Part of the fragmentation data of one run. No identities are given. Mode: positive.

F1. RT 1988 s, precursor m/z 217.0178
strong (30-100%)	155.0707, 157.0682, 173.1571, 199.1130
medium (5-30%)	110.9951, 121.0872, 157.9088, 161.1551
weak (0-5%)	123.0330, 185.0407

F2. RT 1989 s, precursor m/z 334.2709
strong (30-100%)	250.0935, 316.2863, 317.3769
medium (5-30%)	137.1041, 152.1003, 171.0068, 204.2256, 210.2210, 227.0226, 233.1878, 271.8199, 274.1046, 276.1485, 277.3449, 278.1598, 281.2982, 290.0961, 305.9099

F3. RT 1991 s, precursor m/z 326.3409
strong (30-100%)	267.2413, 326.3432
medium (5-30%)	97.0402, 228.1993, 250.9415, 266.1891, 298.3435, 308.2534, 309.2747
weak (0-5%)	284.2181, 294.3655

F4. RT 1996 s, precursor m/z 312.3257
strong (30-100%)	294.2235, 295.1879
medium (5-30%)	102.1259, 142.1664, 185.1414, 214.2709, 226.9711, 240.1888, 241.2939, 252.0905, 253.1581, 255.0802, 256.2819, 257.1381, 277.2993, 280.2522
weak (0-5%)	210.1686, 254.0751

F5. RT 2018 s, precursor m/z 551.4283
strong (30-100%)	466.3455, 479.3943, 495.3506, 533.4852
medium (5-30%)	239.0000, 241.1340, 327.2493, 379.2228, 433.4133, 463.1835, 467.2776, 473.1108, 491.3676, 496.3086, 508.1294, 515.5449, 519.5217, 534.6537

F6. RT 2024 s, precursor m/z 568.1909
strong (30-100%)	371.1773, 519.2239, 551.5098
medium (5-30%)	435.5349, 508.7018, 510.5623, 523.8884, 533.4506, 549.6348, 550.4901
weak (0-5%)	355.2493

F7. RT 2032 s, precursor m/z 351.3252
strong (30-100%)	95.0853, 97.1009, 109.1011, 111.1167, 113.0597, 123.1168, 137.1325, 141.0911, 151.1482, 165.1635, 179.1793, 183.1380, 207.1741, 333.3145, 334.3179, 351.3220
medium (5-30%)	179.1428, 249.2230

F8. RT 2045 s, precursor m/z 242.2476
strong (30-100%)	224.2021, 225.2006
medium (5-30%)	88.0355, 98.1137, 109.1306, 129.0746, 144.1785, 144.9432, 156.1893, 160.9694, 184.0043, 187.0278, 199.1283, 200.0038, 206.1346, 207.2301, 211.2083
weak (0-5%)	201.1646

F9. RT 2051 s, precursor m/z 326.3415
strong (30-100%)	250.9604, 308.2861, 309.3270
medium (5-30%)	69.0823, 144.1517, 213.2068, 215.2129, 239.2962, 253.0934, 256.2998, 257.2692, 270.2996, 283.2753, 290.2771, 291.2728, 296.3516
weak (0-5%)	253.7562, 312.3703

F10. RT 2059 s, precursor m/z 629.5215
strong (30-100%)	431.3363, 475.3988, 517.3965, 629.5201
medium (5-30%)	140.1068, 363.2737, 388.2814, 461.3344, 487.3989, 500.4058, 543.4612, 557.4752
weak (0-5%)	444.3478, 555.4656, 614.4976

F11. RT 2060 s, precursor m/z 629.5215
strong (30-100%)	517.4285
medium (5-30%)	431.3137, 461.4095, 475.4693, 487.4718, 518.4122, 543.5254

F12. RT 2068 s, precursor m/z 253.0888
strong (30-100%)	193.0343, 195.0552, 211.1131, 235.1602
medium (5-30%)	98.9272, 108.9438, 123.1516, 137.0210, 177.0429, 178.1815, 207.2256, 217.2174, 236.2951
weak (0-5%)	120.9899, 197.1715

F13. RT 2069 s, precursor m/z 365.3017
strong (30-100%)	365.3043
weak (0-5%)	95.0851, 109.1005, 123.1174, 143.8364, 171.0439, 347.3300

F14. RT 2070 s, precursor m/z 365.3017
strong (30-100%)	347.4180
medium (5-30%)	123.1652, 210.1439, 265.2866, 277.2626, 281.3402, 305.1819, 321.2498, 348.3820
weak (0-5%)	193.2448, 223.2149

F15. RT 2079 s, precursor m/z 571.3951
strong (30-100%)	487.0444, 513.2996, 535.4884, 553.4718, 554.5388, 563.1109
medium (5-30%)	316.3188, 336.6971, 357.2281, 372.2943, 427.3737, 459.3932, 460.3025, 481.3787, 497.3484, 511.3614, 540.8048, 563.7169

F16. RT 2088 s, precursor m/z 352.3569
strong (30-100%)	88.0948, 317.3245, 335.3829
medium (5-30%)	122.9775, 165.0749, 198.1279, 199.2159, 209.1316, 212.2082, 213.1902, 226.2146, 239.2820, 241.3037, 248.2202, 265.2694, 279.2454, 283.2802, 297.1660

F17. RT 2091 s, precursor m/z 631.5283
strong (30-100%)	631.5295
medium (5-30%)	432.3396, 476.4021, 518.4006, 519.4028
weak (0-5%)	364.2796, 431.3355, 433.3424, 462.3373, 475.3972, 477.4046, 488.4033, 517.3973, 544.4660, 545.4677, 557.4698, 558.4813, 615.5046

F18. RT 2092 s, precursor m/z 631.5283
strong (30-100%)	518.4138, 519.4009
medium (5-30%)	431.3065, 432.3404, 433.3434, 476.3966, 488.4107, 517.4214, 544.4944, 545.4873
weak (0-5%)	462.4338

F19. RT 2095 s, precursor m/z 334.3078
strong (30-100%)	316.3364
medium (5-30%)	112.9637, 125.0421, 145.0046, 150.1740, 194.1288, 206.0881, 207.2041, 222.1775, 233.1200, 245.1503, 249.1350, 253.2908, 291.1357, 302.2466, 317.3374, 318.1437
weak (0-5%)	220.1999

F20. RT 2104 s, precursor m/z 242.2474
strong (30-100%)	224.1653, 225.2039
medium (5-30%)	88.0701, 102.0329, 127.1475, 136.1798, 144.0168, 151.1550, 151.9395, 167.0226, 169.0827, 182.0744, 184.2149, 189.1698, 199.0947, 202.0226, 207.1891, 226.2488

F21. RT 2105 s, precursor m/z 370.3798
strong (30-100%)	352.3848, 355.1254
medium (5-30%)	124.0871, 295.0700, 329.1123, 335.3596, 353.3569
weak (0-5%)	277.2672

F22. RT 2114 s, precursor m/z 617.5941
strong (30-100%)	320.3516, 559.6960, 599.6570, 600.6487
medium (5-30%)	351.2608, 357.3479, 504.4696, 505.5056, 531.7294, 532.6333, 533.4458, 557.2175, 561.4041, 571.6519, 572.7791, 575.5551, 598.9489, 601.5681

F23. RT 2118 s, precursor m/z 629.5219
strong (30-100%)	517.3975, 629.5228
medium (5-30%)	431.3368, 475.3995, 543.4616
weak (0-5%)	363.2739, 461.3350, 487.3988, 614.4995

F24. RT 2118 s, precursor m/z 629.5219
strong (30-100%)	517.4662
medium (5-30%)	431.3941, 461.3702, 475.4709, 487.4484, 543.5236

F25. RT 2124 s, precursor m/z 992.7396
strong (30-100%)	277.1570, 295.1566, 333.3524, 351.1957, 515.4359, 517.4620, 533.4479, 535.3846, 627.5799, 645.5421, 663.5621
medium (5-30%)	259.1903, 369.3168, 489.4443, 507.4844, 553.4374, 561.6264, 975.9622

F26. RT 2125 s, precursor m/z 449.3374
strong (30-100%)	431.4950
medium (5-30%)	123.0539, 151.1299, 177.1091, 185.1913, 235.1281, 237.2789, 281.1865, 291.2146, 305.3209, 351.2632, 364.0661, 377.4414, 391.3077, 393.2778, 394.2128, 403.3975, 407.4781

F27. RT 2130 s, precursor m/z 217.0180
strong (30-100%)	155.0456, 157.1137, 173.0499, 199.1399
medium (5-30%)	110.9728, 121.0917, 156.0586, 158.0312, 161.2055, 175.0640, 175.9411, 189.1689
weak (0-5%)	129.1034, 200.2021

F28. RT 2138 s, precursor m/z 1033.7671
strong (30-100%)	586.4462, 824.7754, 838.5909, 913.7132, 946.7189, 949.1231, 974.5997, 1015.9761
medium (5-30%)	310.2247, 693.6125, 769.6315, 837.6710, 844.8461, 883.8133, 892.5812, 928.0040, 998.0074, 1007.6009

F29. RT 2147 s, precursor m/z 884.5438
strong (30-100%)	797.6250
medium (5-30%)	201.1787, 283.2655, 572.4193, 602.2516, 623.6930, 624.5244, 628.4144, 684.6262, 690.3527, 699.9332, 775.7395, 781.4980, 783.6185, 799.6208, 823.7399, 848.2687, 875.6014

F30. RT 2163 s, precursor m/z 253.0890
strong (30-100%)	211.1153, 235.1743
medium (5-30%)	137.0677, 155.1638, 193.1203, 195.0823, 207.1932, 217.1988, 236.1757
weak (0-5%)	111.1339

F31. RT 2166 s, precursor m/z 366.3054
strong (30-100%)	282.2356, 348.2645
medium (5-30%)	102.0784, 111.0680, 151.1383, 179.1669, 183.2105, 222.2374, 240.2265, 250.2527, 254.2064, 265.2324, 268.2149, 281.0724, 309.1177, 320.3733, 323.1960, 349.4037

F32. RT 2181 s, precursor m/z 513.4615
strong (30-100%)	453.4573, 458.3792, 495.4734, 496.5053
medium (5-30%)	267.0756, 319.1961, 337.2353, 402.2810, 428.1502, 428.9836, 436.4850, 454.1252, 455.2642, 463.9344, 469.3875, 477.3139, 503.7995, 505.1586

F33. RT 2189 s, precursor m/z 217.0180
strong (30-100%)	155.0947, 157.1665, 173.1077, 199.0786
medium (5-30%)	95.1049, 129.0607, 135.1665, 147.1752, 158.1855, 171.1653, 176.1107
weak (0-5%)	111.0840

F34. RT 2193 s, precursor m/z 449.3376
strong (30-100%)	393.2176, 431.3792
medium (5-30%)	123.0979, 205.2082, 281.2036, 350.7557, 361.3870, 364.0821, 365.1175, 375.4120, 379.1955, 391.3902, 404.3602, 405.2405, 413.4496, 421.4705, 432.2291, 440.9838

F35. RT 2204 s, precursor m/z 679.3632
strong (30-100%)	660.3962, 661.4574, 662.5875
medium (5-30%)	184.1887, 331.9180, 336.2756, 347.6555, 405.3700, 461.4043, 482.5555, 581.8176, 589.5372, 597.2335, 607.6010, 619.4032, 633.4924, 636.6576, 657.0859

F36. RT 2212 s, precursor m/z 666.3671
strong (30-100%)	509.1854, 621.3098
medium (5-30%)	271.2057, 279.1144, 335.1772, 433.1540, 453.1228, 565.2482

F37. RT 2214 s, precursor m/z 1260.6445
strong (30-100%)	951.0370
medium (5-30%)	806.6052, 907.9194, 1175.5310, 1200.1427, 1242.2762, 1242.9175
weak (0-5%)	897.0058

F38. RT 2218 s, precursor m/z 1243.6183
strong (30-100%)	621.4232, 622.4955, 623.4919
weak (0-5%)	434.1929

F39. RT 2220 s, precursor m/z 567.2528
strong (30-100%)	511.2583
medium (5-30%)	336.2355, 337.2054, 510.2927

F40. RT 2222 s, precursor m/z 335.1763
strong (30-100%)	243.1687, 271.2973, 279.1091
medium (5-30%)	213.1297, 215.1807, 223.0219, 277.1550, 281.1305
weak (0-5%)	317.3576

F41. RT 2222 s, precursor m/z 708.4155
strong (30-100%)	184.0732
medium (5-30%)	185.0761, 509.1865, 621.3110
weak (0-5%)	130.9834, 174.9499

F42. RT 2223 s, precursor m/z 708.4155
strong (30-100%)	621.3816
medium (5-30%)	184.0222, 390.3377, 622.4191, 663.5870, 690.7657, 691.5924
weak (0-5%)	689.8192

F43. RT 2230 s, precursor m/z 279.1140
strong (30-100%)	215.1338, 223.0500
medium (5-30%)	159.0465, 187.0886, 193.0475, 205.0417, 261.1611
weak (0-5%)	149.0151

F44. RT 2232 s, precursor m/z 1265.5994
strong (30-100%)	643.3972, 644.4068, 645.3856

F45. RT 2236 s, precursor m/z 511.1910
strong (30-100%)	455.1284, 511.1906
medium (5-30%)	223.0519, 224.0551, 225.0572, 279.1136, 280.1176, 454.1252
weak (0-5%)	241.0626, 242.0654, 281.1204, 297.1255, 298.1284, 299.1306, 398.0634, 399.0652, 453.1210

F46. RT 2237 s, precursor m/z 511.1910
strong (30-100%)	454.1517, 455.1371
medium (5-30%)	222.9823, 223.9708, 279.0671, 280.0906, 453.1486
weak (0-5%)	398.0693

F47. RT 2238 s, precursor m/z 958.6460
strong (30-100%)	509.1850, 621.3091
medium (5-30%)	215.1439, 223.0523, 271.2057, 279.1147, 335.1761, 433.1545, 453.1205, 565.2501
weak (0-5%)	193.0424, 520.4653

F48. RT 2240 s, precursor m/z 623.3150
strong (30-100%)	513.3775, 568.3617, 569.3558
medium (5-30%)	242.2532, 243.1878, 272.3014, 273.2666, 336.2336, 337.2205, 338.2774, 434.3074, 435.2837, 436.2309, 511.1685, 512.3007, 567.4245
weak (0-5%)	281.1046, 437.2614

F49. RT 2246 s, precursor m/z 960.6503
strong (30-100%)	621.3552, 622.3464, 623.3423

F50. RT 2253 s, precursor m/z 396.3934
strong (30-100%)	223.0518
medium (5-30%)	159.0804, 175.0152, 205.0412, 241.0624

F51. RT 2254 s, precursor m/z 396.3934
strong (30-100%)	223.0023, 241.0122, 378.3626, 379.3146
medium (5-30%)	149.1023, 179.1382, 211.0877, 239.1332, 283.1815, 284.3275, 303.1428, 310.8005, 311.6704, 333.3877, 340.3306, 350.4106, 387.3425, 388.4256

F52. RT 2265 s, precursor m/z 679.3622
strong (30-100%)	184.0769, 619.5424, 661.6541, 662.6300
medium (5-30%)	235.1234, 419.4203, 451.3516, 455.3431, 503.6951, 530.4586, 561.7861, 574.4343, 594.6360, 596.4307, 617.6782, 621.3201, 635.4056, 660.5003

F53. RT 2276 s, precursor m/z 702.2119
strong (30-100%)	371.1723, 429.2207, 445.1732, 667.2078, 685.5491
medium (5-30%)	223.0379, 297.1317, 315.1308, 339.4142, 355.2258, 364.2258, 484.2737, 519.1870, 643.7147, 651.3701, 661.6167, 683.5887, 684.5432

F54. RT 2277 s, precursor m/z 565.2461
strong (30-100%)	509.1671
medium (5-30%)	271.2520, 279.1600, 335.2331, 371.0643, 453.1834, 547.2761, 548.3000

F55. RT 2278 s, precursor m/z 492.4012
strong (30-100%)	155.8973, 270.2427, 492.4025
weak (0-5%)	360.3236

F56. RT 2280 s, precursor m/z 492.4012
strong (30-100%)	270.1902
medium (5-30%)	271.1902, 447.4907, 474.4234
weak (0-5%)	360.3658, 475.3426

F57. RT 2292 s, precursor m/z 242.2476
strong (30-100%)	197.1225, 207.1867, 224.1169, 225.0218
medium (5-30%)	71.0925, 109.0849, 111.0905, 140.0107, 154.0256, 162.0081, 168.1676, 182.1192, 183.1837, 189.1907, 199.1810, 201.0156, 206.1447, 208.1673

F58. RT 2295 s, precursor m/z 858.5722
strong (30-100%)	673.7579, 771.5974, 798.3098, 840.6677
medium (5-30%)	184.0356, 309.1741, 495.3041, 534.5977, 552.5364, 574.3522, 644.5059, 659.7068, 686.9261, 772.6566, 773.4883, 813.9202, 825.5893, 826.6788

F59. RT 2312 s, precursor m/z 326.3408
strong (30-100%)	250.9881, 308.1978, 309.2395
medium (5-30%)	133.0926, 155.1553, 174.9327, 183.2018, 200.1658, 209.0677, 220.1284, 228.0861, 238.2708, 239.1942, 266.2016, 266.9106, 272.2793, 280.2527, 298.2688

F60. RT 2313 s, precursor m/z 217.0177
strong (30-100%)	155.0522, 157.1145, 173.1344, 199.1490
medium (5-30%)	111.1063, 115.0275, 130.0925, 133.1276, 144.0753, 161.0865, 174.1796, 175.0636

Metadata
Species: Homo sapiens
MS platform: LTQ Orbitrap Velos
Sample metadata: time: 12 hours; material: Calu-3 2B4 cells; treatment: MERS-CoV expressing RFP infection; method: lipidomics, positive mode
Project: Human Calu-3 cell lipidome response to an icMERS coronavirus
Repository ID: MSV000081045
